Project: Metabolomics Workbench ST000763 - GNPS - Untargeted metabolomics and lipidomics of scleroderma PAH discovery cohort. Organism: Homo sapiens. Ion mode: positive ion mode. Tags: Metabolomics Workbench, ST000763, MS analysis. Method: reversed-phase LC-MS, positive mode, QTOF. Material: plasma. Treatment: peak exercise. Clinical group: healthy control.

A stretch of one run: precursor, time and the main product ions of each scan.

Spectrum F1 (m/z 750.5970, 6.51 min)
strong (>30%): 386.2773 387.2799 609.5154 385.2736 365.2644 364.2601
medium (5-30%): 366.2673 184.0729 732.5203 509.2840 608.5110 510.2907
weak (<5%): 363.2883 607.5075 280.2712 279.2677 267.2890 266.2846

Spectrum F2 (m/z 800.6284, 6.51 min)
strong (>30%): 742.5725
medium (5-30%): 184.0726
weak (<5%): 773.5878 772.5794

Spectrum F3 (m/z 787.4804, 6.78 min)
strong (>30%): 184.0721 185.0745
medium (5-30%): 785.0916 124.9995
weak (<5%): 525.3743 86.0975 184.9607 524.3712 604.5347

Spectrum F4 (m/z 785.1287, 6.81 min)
strong (>30%): 184.0726
medium (5-30%): 185.0754 760.5876
weak (<5%): 782.5649 783.5706 766.5877 760.5683 761.5908 186.0732

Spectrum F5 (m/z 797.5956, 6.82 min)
strong (>30%): 786.5972 184.0725
medium (5-30%): 749.5087 787.6029 625.5146 185.0760
weak (<5%): 603.5314 788.6010 502.3282 789.6047

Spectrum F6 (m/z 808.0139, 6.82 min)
strong (>30%): 787.6020 786.5955 184.0721 788.6091 749.5056
medium (5-30%): 625.5145 603.5361 185.0756
weak (<5%): 146.9809

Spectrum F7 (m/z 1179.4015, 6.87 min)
strong (>30%): 786.6002
medium (5-30%): 787.6070
weak (<5%): 184.0734 808.5749 812.6254

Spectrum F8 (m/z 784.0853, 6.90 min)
strong (>30%): 184.0732
medium (5-30%): 627.5361
weak (<5%): 185.0731 765.6030 774.5858 759.5854 784.0748 341.3059 781.5969 758.5755 780.5977 782.5568 776.6495 763.5793 125.0006

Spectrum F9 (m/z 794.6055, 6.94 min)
strong (>30%): 794.5994 653.5505
medium (5-30%): 184.0734

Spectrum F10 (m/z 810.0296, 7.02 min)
strong (>30%): 184.0731
medium (5-30%): 626.5130 750.5193 808.0389 750.4846 781.5930 185.0782 797.6375
weak (<5%): 125.0012 788.6067 786.6115 784.5966 782.5897

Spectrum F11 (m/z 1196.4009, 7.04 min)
strong (>30%): 1196.3993
medium (5-30%): 812.6155 746.6013 781.6262 816.6060 834.6125 835.6068 794.5955
weak (<5%): 792.5595 786.5826 785.5936 795.5950 759.6444 784.5896 184.0747 836.6453 817.6100 811.6359

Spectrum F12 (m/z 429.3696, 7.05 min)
strong (>30%): 429.3746
medium (5-30%): 165.0908 399.2989 390.2892
weak (<5%): 205.1233 149.0944 163.1098 219.1421 162.9469 303.2443 191.1076 177.0899 187.1106 289.2152 88.1143 201.1288 383.3346 399.7944

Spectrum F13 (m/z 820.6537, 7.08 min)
strong (>30%): 762.6006 184.0732

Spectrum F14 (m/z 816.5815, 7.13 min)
strong (>30%): 758.5792 757.5162 760.5847 184.0734
medium (5-30%): 633.5214 675.5399 631.5637 185.0763 186.0785 773.5028

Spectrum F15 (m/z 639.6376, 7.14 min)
strong (>30%): 639.6357
medium (5-30%): 534.5229 88.1119 552.5437 264.2668 552.5257 516.5117
weak (<5%): 311.2916 622.3114 540.5406 282.2744 283.2611 510.2021 622.2815 622.3942 522.5288 622.4135

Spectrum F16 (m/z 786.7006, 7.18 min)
strong (>30%): 184.0727
medium (5-30%): 185.0759 768.6440 784.1340
weak (<5%): 124.9999

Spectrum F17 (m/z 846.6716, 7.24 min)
strong (>30%): 788.6159
medium (5-30%): 184.0733

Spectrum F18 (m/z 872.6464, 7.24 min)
strong (>30%): 872.6522 785.6517
medium (5-30%): 814.6304 184.0733 789.6212
weak (<5%): 439.2700 788.6223 417.3751

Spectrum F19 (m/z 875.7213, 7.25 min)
strong (>30%): 788.6157
medium (5-30%): 184.0734

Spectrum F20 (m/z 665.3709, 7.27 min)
strong (>30%): 623.3262 567.2631 605.3137 665.3730
medium (5-30%): 511.1977 215.1418 361.0948 159.0786 279.1140 271.2072 315.1367 335.1771 549.2538 259.0736
weak (<5%): 503.2874 297.1261 177.0896 417.1692

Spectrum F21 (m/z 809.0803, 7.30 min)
strong (>30%): 749.5630 184.0732 625.5693
medium (5-30%): 624.5670 784.6437 748.5648 784.6078 750.5731 627.5302 626.5803 668.5735 751.5421 751.5204 784.5770 146.9792 625.5116 748.5429 774.5670

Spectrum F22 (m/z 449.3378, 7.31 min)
strong (>30%): 449.3384 59.0633
medium (5-30%): 350.3419
weak (<5%): 419.3040 366.2144

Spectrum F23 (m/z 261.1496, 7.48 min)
strong (>30%): 98.9769 141.0027 99.9795 159.0308
medium (5-30%): 159.0018 220.0871 140.0012 160.0009 201.0234 201.0720 200.0226 141.0423 201.0590
weak (<5%): 160.0411

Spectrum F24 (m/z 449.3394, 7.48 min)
strong (>30%): 449.3379 59.0629 419.3117
medium (5-30%): 350.3431 410.3073
weak (<5%): 419.8123 162.9464 262.2522 420.3095 222.0212

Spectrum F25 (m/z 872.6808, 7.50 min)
strong (>30%): 814.6269 184.0730
medium (5-30%): 813.5767
weak (<5%): 799.6628 772.6138 773.6133 689.5883

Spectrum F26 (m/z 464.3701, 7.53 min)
strong (>30%): 464.3712 74.0973
medium (5-30%): 413.8135 88.1089 343.0142
weak (<5%): 447.1155 289.1788

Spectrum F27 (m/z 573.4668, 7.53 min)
strong (>30%): 573.4671 538.4905
medium (5-30%): 59.0630 314.2820 313.2682 556.4616
weak (<5%): 356.2939 299.2617

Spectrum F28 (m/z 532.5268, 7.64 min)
strong (>30%): 532.5298 515.4131 151.0968
medium (5-30%): 329.2180 143.0177 89.0602 333.2976 115.0242
weak (<5%): 403.2274 89.0109 133.0886 347.2331 161.0240 55.0197 515.4794

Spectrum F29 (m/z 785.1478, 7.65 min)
strong (>30%): 184.0710
medium (5-30%): 643.5753
weak (<5%): 185.0785

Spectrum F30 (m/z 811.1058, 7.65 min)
strong (>30%): 751.5776 627.5845
medium (5-30%): 184.0735 626.5830 750.5724 787.6764 752.5723 628.5983 752.6035 808.5740
weak (<5%): 808.0263 786.5759 146.9830 606.5894 652.6004 788.6674

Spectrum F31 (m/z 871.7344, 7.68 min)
strong (>30%): 813.6841
medium (5-30%): 871.7359 184.0731

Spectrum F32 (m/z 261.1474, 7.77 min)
strong (>30%): 98.9771 141.0056 201.0640 159.0312 160.0365
medium (5-30%): 99.9787 158.9945 71.9539 177.0869 134.0765 140.0014
weak (<5%): 141.0384

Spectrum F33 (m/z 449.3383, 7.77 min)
strong (>30%): 449.3404 59.0625
medium (5-30%): 350.3410 419.3223
weak (<5%): 410.3295 366.2112

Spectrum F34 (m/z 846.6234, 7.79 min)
strong (>30%): 846.6306
medium (5-30%): 788.6128 788.6696 787.5645 684.6490 184.0738
weak (<5%): 648.6335 666.6293 661.6171 759.5723 661.5953 663.5754 641.5914 684.6178 369.3257 146.9817 835.6782 787.6788

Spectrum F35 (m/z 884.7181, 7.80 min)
strong (>30%): 826.6623 884.7074
medium (5-30%): 767.6541 184.0723
weak (<5%): 824.5483 824.6801 605.6136 825.6558 766.6750 824.6533

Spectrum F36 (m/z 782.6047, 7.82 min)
strong (>30%): 782.5940
medium (5-30%): 641.5859 337.2745 446.3398 184.0735
weak (<5%): 460.2820 764.5930 723.4915 421.3280 361.3491

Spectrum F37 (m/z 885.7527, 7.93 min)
strong (>30%): 827.6881 825.6709
medium (5-30%): 184.0728 786.6026 766.5967
weak (<5%): 824.6585 826.6523 802.6856 823.6751 764.5920 765.6071 784.6221 826.5834 642.6111 823.6512

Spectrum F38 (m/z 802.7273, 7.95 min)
strong (>30%): 184.0726 185.0756
medium (5-30%): 784.6761 800.1241
weak (<5%): 124.9995

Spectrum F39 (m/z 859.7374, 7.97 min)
strong (>30%): 801.6826
medium (5-30%): 184.0732

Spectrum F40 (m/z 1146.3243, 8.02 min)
strong (>30%): 1146.3256
medium (5-30%): 1111.2891 355.0700 371.1008 429.0880 445.1212
weak (<5%): 341.0143 281.0496 503.1051 835.6517 519.1360 741.2124 823.6693 1095.2678 815.2169 577.1219 725.1769 643.5347

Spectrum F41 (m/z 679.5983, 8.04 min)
strong (>30%): 59.0631 382.3030 602.5176
medium (5-30%): 380.2887 381.2995 379.2843 580.5923 602.5826 490.3983 662.5496 492.4153 579.5881 603.6019
weak (<5%): 603.5777 620.6042 263.2445 581.5385 262.2506

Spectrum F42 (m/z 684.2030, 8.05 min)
strong (>30%): 684.2030
medium (5-30%): 429.0889 341.0183 355.0698
weak (<5%): 221.0834 281.0518 207.0317 400.9857 267.0001 295.1010 147.0633 445.1216 371.0987 324.9798 73.0485 223.0661 475.0085

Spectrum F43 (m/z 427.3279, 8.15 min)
strong (>30%): 427.3279
medium (5-30%): 418.3224 162.9458 264.2670
weak (<5%): 222.0193 184.0672 418.3513 416.9944 86.0963 295.2048 185.1167 286.6937 93.0722 406.3320 118.9212 397.8021 136.9324 166.0602

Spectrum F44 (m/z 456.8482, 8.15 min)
strong (>30%): 427.3270 427.8284
medium (5-30%): 418.3175 162.9446 426.8246 418.8233 264.2631 436.3195 222.0211 456.8542
weak (<5%): 409.3061 124.9992 436.3013 428.3368

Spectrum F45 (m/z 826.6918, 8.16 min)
strong (>30%): 815.6992
medium (5-30%): 184.0734 778.6088 654.6159 816.7039

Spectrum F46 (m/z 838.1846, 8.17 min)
strong (>30%): 778.6087 654.6157 779.6128 655.6171
medium (5-30%): 838.1821
weak (<5%): 614.6346

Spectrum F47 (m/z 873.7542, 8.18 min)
strong (>30%): 815.6989
medium (5-30%): 873.7501 184.0732

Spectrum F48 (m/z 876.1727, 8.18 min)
strong (>30%): 876.1777 837.6815 184.0731 817.7069 846.1663 838.6901
medium (5-30%): 778.6091 815.6870 816.6318 779.6191 817.6323 815.7230 816.7190 529.8505
weak (<5%): 846.6662 615.4111 826.6874 654.6210

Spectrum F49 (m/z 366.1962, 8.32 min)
strong (>30%): 279.0944 88.1143
medium (5-30%): 366.1996 201.0460
weak (<5%): 324.1895 283.1797 139.0122 127.0836 223.1134 180.0788 283.1399 281.1934 278.2104

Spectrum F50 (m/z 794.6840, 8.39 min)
strong (>30%): 794.6822
medium (5-30%): 184.0728 264.2668
weak (<5%): 614.6128 644.5945 632.6372 577.5073 759.6929 354.2722 535.4249 132.1351 563.4686 495.3929 614.6388 647.5435 623.5907 602.6402 792.1020

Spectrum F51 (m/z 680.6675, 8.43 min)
strong (>30%): 680.6636 381.3004
medium (5-30%): 59.0632 383.3151 603.5322 663.4532 463.3772 519.4389
weak (<5%): 604.6027 491.4095 607.3913 547.4694 437.3608 581.6038 435.3451 663.5539 551.3273 264.2670

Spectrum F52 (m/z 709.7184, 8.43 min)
strong (>30%): 709.7161 604.6006 88.1135
medium (5-30%): 622.6144
weak (<5%): 264.2691 586.5939 236.2369 282.2806

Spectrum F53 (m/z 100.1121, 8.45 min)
strong (>30%): 55.0574 83.0877 100.1142
weak (<5%): 53.0417

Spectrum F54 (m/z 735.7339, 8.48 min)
strong (>30%): 735.7352
medium (5-30%): 630.6224 88.1134 648.6270 636.6315
weak (<5%): 264.2690 612.6135 618.6099 184.0717 262.2557 266.2857 282.2745 618.6371

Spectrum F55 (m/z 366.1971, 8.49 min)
strong (>30%): 279.0935 88.1132
medium (5-30%): 366.1984 201.0441 265.1240 223.1086
weak (<5%): 283.1798 324.1769 127.0885 246.0966 324.1966 181.0499

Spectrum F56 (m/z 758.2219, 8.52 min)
strong (>30%): 758.2206
medium (5-30%): 281.0510 503.1062 429.0895 341.0176 415.0369
weak (<5%): 355.0701 221.0839 147.0651 184.0730 207.0318 326.9678 295.1023 266.9979

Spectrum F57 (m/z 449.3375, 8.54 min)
strong (>30%): 449.3398 59.0629
medium (5-30%): 350.3463
weak (<5%): 58.8891 366.1754 366.2159

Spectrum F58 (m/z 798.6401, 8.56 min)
strong (>30%): 798.6343 391.2852
medium (5-30%): 337.2705 149.0234 462.3768
weak (<5%): 279.1569 657.6230 184.0726 167.0323 694.5994 462.3518 738.5906 796.0933 377.3829 739.4490 185.0725 635.5957 755.5106

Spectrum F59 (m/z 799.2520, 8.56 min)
strong (>30%): 799.2474
medium (5-30%): 391.2823 392.2846 184.0689 59.0635 149.0214
weak (<5%): 337.2836 599.5221 463.3778 599.4880 167.0343 337.2630 599.4703

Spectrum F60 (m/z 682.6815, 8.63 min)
strong (>30%): 619.6174 682.6788 637.6394
medium (5-30%): 665.4583 264.2701 265.2747 601.6205 59.0642 601.6050 664.6447 618.6141
weak (<5%): 370.3473 282.2817 497.2775 465.3990 439.3733 647.5903 647.6050
